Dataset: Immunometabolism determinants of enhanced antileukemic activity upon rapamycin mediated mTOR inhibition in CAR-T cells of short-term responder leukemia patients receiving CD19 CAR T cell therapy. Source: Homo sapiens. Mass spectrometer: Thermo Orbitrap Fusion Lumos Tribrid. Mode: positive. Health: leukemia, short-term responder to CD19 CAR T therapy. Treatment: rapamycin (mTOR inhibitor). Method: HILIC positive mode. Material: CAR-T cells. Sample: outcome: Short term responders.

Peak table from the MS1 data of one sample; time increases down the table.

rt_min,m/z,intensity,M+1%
1.90,119.060,6.2e5,-
1.90,261.131,4.3e5,-
1.90,254.024,1.7e5,-
1.90,378.071,1.6e5,-
1.90,361.045,1.4e5,-
1.91,256.176,1.0e6,-
1.91,96.044,3.2e5,-
1.91,208.999,2.2e5,-
1.91,445.120,1.7e5,-
1.91,356.352,1.5e5,-
1.91,548.327,1.2e5,-
1.91,290.196,1.2e5,-
1.92,402.270,2.0e5,-
1.92,785.500,1.6e5,-
1.92,536.165,1.3e5,-
1.93,372.347,3.4e5,35
1.93,102.132,2.7e5,-
1.94,102.131,2.7e5,-
1.95,651.648,1.2e5,-
1.95,254.018,3.1e5,-
1.95,227.009,1.5e5,-
1.97,786.680,2.4e5,52
1.98,752.557,4.4e5,-
1.98,247.094,3.1e5,-
1.98,650.644,2.3e5,-
1.98,624.628,2.1e5,-
1.98,794.567,1.6e5,-
1.98,446.296,1.5e5,-
1.99,453.369,2.7e5,40
2.00,283.175,9.8e5,17
2.00,838.711,1.5e5,-
2.01,212.164,6.8e5,-
2.01,152.107,1.2e5,-
2.01,380.264,1.2e5,-
2.02,794.686,6.9e5,48
2.02,230.175,3.9e5,-
2.02,751.546,1.3e5,-
2.03,632.633,5.2e5,56
2.03,648.629,1.7e5,-
2.04,630.618,8.9e5,36
2.04,792.671,7.7e5,60
2.04,798.681,2.6e5,42
2.04,832.664,1.4e5,-
2.04,155.107,1.2e5,-
2.04,133.101,1.2e5,-
2.05,102.131,5.0e5,-
2.05,144.989,3.2e5,-
2.05,772.583,1.2e5,-
2.06,808.665,1.8e5,-
2.06,565.567,1.3e5,-
2.07,784.665,1.2e6,57
2.07,102.131,4.8e5,-
2.07,766.654,4.1e5,60
2.07,604.603,3.9e5,46
2.07,206.139,2.7e5,-
2.07,769.556,2.3e5,-
2.07,622.613,1.2e5,-
2.08,81.045,7.3e5,-
2.08,327.201,3.4e5,-
2.08,782.649,1.4e5,68
2.09,344.228,1.3e6,17
2.09,540.535,4.6e5,40
2.10,121.966,1.4e6,-
2.10,103.955,1.3e6,-
2.10,702.587,5.7e5,-
2.11,105.954,6.0e5,-
2.11,235.913,2.6e5,-
2.11,756.633,2.5e5,-
2.13,144.989,3.1e5,-
2.13,227.176,1.3e5,-
2.14,121.966,1.3e6,-
2.14,96.044,2.2e5,-
2.14,186.993,1.4e5,-
2.15,746.568,5.7e5,-
2.15,728.602,3.4e5,58
2.15,254.248,3.4e5,23
2.15,299.149,3.0e5,-
2.15,135.080,2.2e5,-
2.15,168.065,2.1e5,-
2.15,548.540,2.0e5,44
2.15,710.592,1.8e5,68
2.15,254.024,1.5e5,-
2.15,378.212,1.2e5,-
2.16,744.553,3.7e5,-
2.16,150.055,1.5e5,-
2.16,164.007,1.3e5,-
2.16,165.076,1.3e5,-
2.17,388.254,9.7e5,23
2.17,139.123,8.8e5,-
2.17,753.561,2.1e5,-
2.18,371.228,2.2e5,-
2.18,714.588,1.8e5,-
2.18,240.232,1.3e5,-
2.18,321.315,1.3e5,-
2.20,102.131,3.9e5,-
2.21,264.269,6.0e5,17
2.21,722.554,3.2e5,41
2.21,538.519,3.1e5,-
2.21,502.498,2.9e5,49
2.21,429.089,1.4e5,-
2.22,316.321,6.7e5,31
2.22,144.988,3.2e5,-
2.22,102.132,3.1e5,-
2.22,730.573,1.4e5,-
2.23,198.149,3.7e5,-
2.23,702.213,1.3e5,-
2.24,102.123,1.9e5,-
2.24,101.071,1.2e5,-
2.25,432.280,7.2e5,21
2.25,157.170,3.1e5,-
2.25,198.185,1.4e5,-
2.25,123.092,1.3e5,-
2.26,140.126,1.6e5,-
2.26,254.024,1.5e5,-
2.26,184.108,1.4e5,-
2.26,396.979,1.2e5,-
2.26,654.528,1.2e5,-
2.27,492.477,1.2e5,-
2.28,672.540,1.7e5,-
2.28,216.160,1.4e5,-
2.28,144.976,2.7e5,-
2.28,629.195,1.2e5,-
2.28,274.165,1.2e5,-
2.29,718.537,2.7e5,-
2.30,139.123,8.1e5,-
2.30,762.596,1.7e5,-
2.31,210.113,1.4e5,-
2.32,121.084,4.0e5,-
2.32,747.572,3.1e5,-
2.33,476.306,5.1e5,-
2.33,378.212,1.2e5,-
2.36,725.530,1.9e5,-
2.37,726.540,1.5e5,-
2.38,121.966,1.3e6,-
2.38,144.989,3.5e5,-
2.38,152.090,1.5e5,-
2.38,766.536,1.4e5,-
2.38,139.988,1.3e5,-
2.38,400.378,1.2e5,-
2.40,102.123,1.8e5,-
2.41,102.131,4.5e5,-
2.41,421.271,1.8e5,-
2.41,268.998,1.2e5,-
2.42,81.045,7.1e5,-
2.42,520.332,3.1e5,28
2.42,438.298,2.4e5,29
2.43,139.123,8.0e5,-
2.43,750.542,2.8e5,-
2.46,805.548,1.9e5,53
2.46,654.553,1.2e5,-
2.47,97.076,6.2e5,-
2.47,210.009,3.9e5,-
2.47,720.552,1.3e5,-
2.49,402.358,1.2e5,-
2.49,237.112,1.2e5,-
2.50,564.359,1.7e5,-
2.50,81.045,7.1e5,-
2.50,156.113,5.9e5,-
2.50,102.132,5.0e5,-
2.51,651.534,2.3e5,-
2.52,653.549,2.5e5,-
2.52,808.547,1.5e5,-
2.52,659.597,1.2e5,-
2.54,828.691,1.3e5,-
2.55,250.025,5.5e5,-
2.55,290.269,2.5e5,-
2.55,193.122,1.3e5,-
2.55,652.538,1.2e5,-
2.56,192.149,1.6e5,-
2.56,272.016,1.2e5,-
2.57,214.142,1.9e5,-
2.57,410.266,1.3e5,-
2.57,719.541,1.2e5,-
2.59,81.045,7.7e5,-
2.59,776.558,1.4e5,-
2.59,632.569,1.3e5,-
2.62,121.966,1.3e6,-
2.62,608.386,1.5e5,-
2.63,97.076,6.7e5,-
2.63,633.581,1.9e5,48
2.63,794.567,1.3e5,-
2.64,100.076,7.8e5,-
2.64,277.191,3.7e5,-
2.66,748.527,1.5e5,-
2.66,812.577,1.2e5,-
2.67,271.014,7.4e5,-
2.67,102.131,4.4e5,-
2.68,125.096,1.2e5,-
2.69,144.989,4.1e5,-
2.69,171.085,2.3e5,-
2.69,96.044,2.1e5,-
2.69,146.987,1.8e5,-
2.69,152.107,1.2e5,-
2.71,298.097,6.6e5,-
2.71,152.071,4.5e5,-
2.71,780.576,3.3e5,-
2.71,655.565,2.5e5,-
2.71,159.113,1.7e5,-
2.71,214.988,1.5e5,-
2.71,792.553,1.3e5,-
2.72,97.076,6.8e5,-
2.72,102.123,2.1e5,-
2.72,785.584,1.5e5,-
2.72,211.997,1.4e5,-
2.72,196.133,1.2e5,-
2.73,606.554,1.1e6,24
2.73,724.527,3.9e5,-
2.73,631.565,2.6e5,-
2.73,778.572,1.6e5,-
2.73,254.024,1.5e5,-
2.73,652.538,1.3e5,-
2.73,134.060,1.2e5,-
2.73,87.044,1.2e5,-
2.74,156.138,2.9e5,-
2.74,757.549,1.8e5,-
2.74,786.563,1.5e5,-
2.74,102.131,4.6e5,-
2.74,102.134,1.5e5,-
2.76,368.425,2.9e5,-
2.77,97.076,7.5e5,-
2.77,81.045,6.9e5,-
2.77,630.553,2.0e5,-
2.78,781.580,1.4e5,-
2.78,98.096,1.3e5,-
2.78,184.108,1.3e5,-
2.79,254.175,1.2e5,-
2.80,358.368,1.6e5,-
2.80,153.102,1.2e5,-
2.81,99.055,4.0e5,-
2.81,101.071,2.5e5,-
2.81,656.569,1.2e5,-
2.82,144.989,3.6e5,-
2.82,187.957,1.8e5,-
2.82,123.092,1.3e5,-
2.83,154.086,1.2e5,-
2.85,603.535,5.3e5,46
2.86,221.092,2.4e5,-
2.86,102.124,2.4e5,-
2.86,144.977,2.2e5,-
2.86,164.007,1.3e5,-
2.90,123.964,7.8e5,-
2.90,104.992,2.2e5,-
2.90,416.216,1.3e5,-
2.90,304.300,1.2e5,-
2.90,312.363,1.2e5,-
2.91,330.337,1.2e5,-
2.92,777.568,1.2e5,-
2.93,100.076,6.5e5,-
2.93,271.025,1.3e5,-
2.94,97.076,9.4e5,-
2.94,139.123,8.0e5,-
2.94,575.503,1.5e5,-
2.95,136.062,1.3e6,-
2.95,749.532,1.3e5,-
2.95,146.060,1.3e5,-
2.95,794.594,1.3e5,-
2.96,766.559,2.7e5,-
2.96,102.124,2.2e5,-
2.96,591.535,2.0e5,46
2.96,321.315,1.7e5,-
2.96,284.331,1.2e5,-
2.98,811.603,1.9e5,-
2.99,316.321,3.0e5,-
2.99,112.062,2.0e5,-
2.99,167.107,1.2e5,-
3.00,97.076,8.4e5,-
3.01,397.963,2.0e5,-
3.01,341.305,1.4e5,-
3.01,151.112,1.2e5,-
3.02,770.566,1.8e5,-
3.02,157.975,1.2e5,-
3.03,81.045,7.5e5,-
3.03,74.060,2.6e5,-
3.03,767.563,1.3e5,-
3.04,148.097,6.3e5,-
3.07,808.584,2.1e5,-
3.07,101.071,1.2e5,-
3.08,105.954,6.6e5,-
3.08,178.071,1.9e5,-
3.08,649.465,1.4e5,-
3.09,100.076,7.2e5,-
3.09,137.079,5.5e5,-
3.09,810.599,3.1e5,-
3.09,97.076,7.2e5,-
3.10,814.631,1.4e5,-
3.10,165.102,1.2e5,-
3.11,136.062,1.4e6,-
3.11,152.107,1.4e5,-
3.11,293.222,1.2e5,-
3.11,401.262,1.2e5,-
3.12,288.290,8.0e5,19
3.12,175.087,1.8e5,-
3.13,81.045,6.8e5,-
3.13,103.134,1.2e5,-
3.15,247.094,3.6e5,-
3.15,782.569,3.4e5,-
3.15,812.615,1.2e5,-
3.16,339.184,3.4e5,35
3.19,188.128,2.0e5,-
3.20,141.091,1.6e5,-
3.21,144.977,2.1e5,-
3.22,214.143,1.2e5,-
3.23,121.966,1.3e6,-
3.23,144.975,2.9e5,-
3.23,211.997,1.4e5,-
3.24,103.955,1.3e6,-
3.24,274.274,3.7e5,-
3.24,814.687,2.6e5,-
3.24,784.583,2.2e5,-
3.25,144.989,4.0e5,-
3.25,268.999,1.4e5,-
3.25,816.701,1.2e5,-
3.26,102.131,6.7e5,-
3.26,137.071,1.7e5,-
3.26,774.599,1.2e5,-
3.26,75.055,1.2e5,-
3.27,100.076,7.2e5,-
3.27,788.614,6.2e5,-
3.27,139.050,2.9e5,-
3.27,487.014,1.5e5,-
3.28,786.600,7.1e5,-
3.28,102.130,4.7e5,-
3.28,170.118,3.6e5,-
3.28,746.606,2.2e5,-
3.29,81.045,7.9e5,-
3.29,144.989,3.3e5,-
3.30,718.574,1.7e5,-
3.30,810.562,1.7e5,-
3.31,136.062,1.3e6,-
3.31,119.068,2.8e5,-
3.31,142.123,1.7e5,-
3.31,193.122,1.2e5,-
3.32,137.079,5.3e5,-
3.32,121.040,2.3e5,-
3.33,72.081,1.1e5,-
3.35,230.004,2.1e5,-
3.35,233.201,1.1e5,-
3.36,761.587,7.8e5,35
3.36,789.618,2.8e5,-
3.36,423.275,1.9e5,-
3.36,184.073,1.4e5,-
3.36,167.093,1.2e5,-
3.37,97.065,3.8e5,-
3.37,808.547,1.9e5,-
3.37,97.076,6.0e5,-
3.37,102.123,2.7e5,-
3.38,290.214,1.2e5,-
3.39,136.062,1.1e6,-
3.39,383.174,4.2e5,-
3.40,747.608,1.2e5,-
3.41,758.568,2.4e5,-
3.41,733.556,2.2e5,-
3.41,258.279,1.5e5,-
3.41,102.134,1.3e5,-
3.41,293.175,1.3e5,-
3.41,812.577,1.2e5,-
3.42,145.076,2.4e5,-
3.42,763.602,1.6e5,-
3.44,356.070,1.8e5,-
3.45,144.990,3.4e5,-
3.45,720.589,1.9e5,-
3.45,304.300,1.2e5,-
3.46,218.093,6.9e5,14
3.47,153.139,1.3e5,-
3.47,231.124,1.3e5,-
3.47,280.191,1.2e5,-
3.47,87.044,1.2e5,-
3.48,110.131,1.3e5,-
3.48,101.071,1.2e5,-
3.50,144.988,3.1e5,-
3.51,101.107,2.6e5,-
3.51,445.288,1.3e5,-
3.53,193.163,3.9e5,-
3.53,102.123,2.8e5,-
3.54,139.123,7.3e5,12
3.54,209.154,2.0e5,-
3.54,211.997,1.3e5,-
3.55,97.076,6.4e5,-
3.55,165.983,1.8e5,-
3.56,144.975,2.6e5,-
3.56,253.191,1.2e5,-
3.57,100.076,7.1e5,-
3.58,81.045,7.5e5,-
3.58,144.989,3.6e5,-
3.58,88.112,1.3e5,-
3.60,734.568,6.9e5,-
3.60,655.565,2.2e5,-
3.60,254.024,1.7e5,-
3.61,81.045,8.0e5,-
3.62,337.143,2.0e5,-
3.62,230.248,1.4e5,-
3.65,735.572,3.5e5,-
3.65,786.563,1.4e5,-
3.65,165.091,1.2e5,-
3.66,272.295,1.4e5,-
3.67,100.076,6.8e5,-
3.68,139.123,8.3e5,-
3.68,140.002,1.3e5,-
3.69,144.988,3.7e5,-
3.69,244.227,1.2e5,-
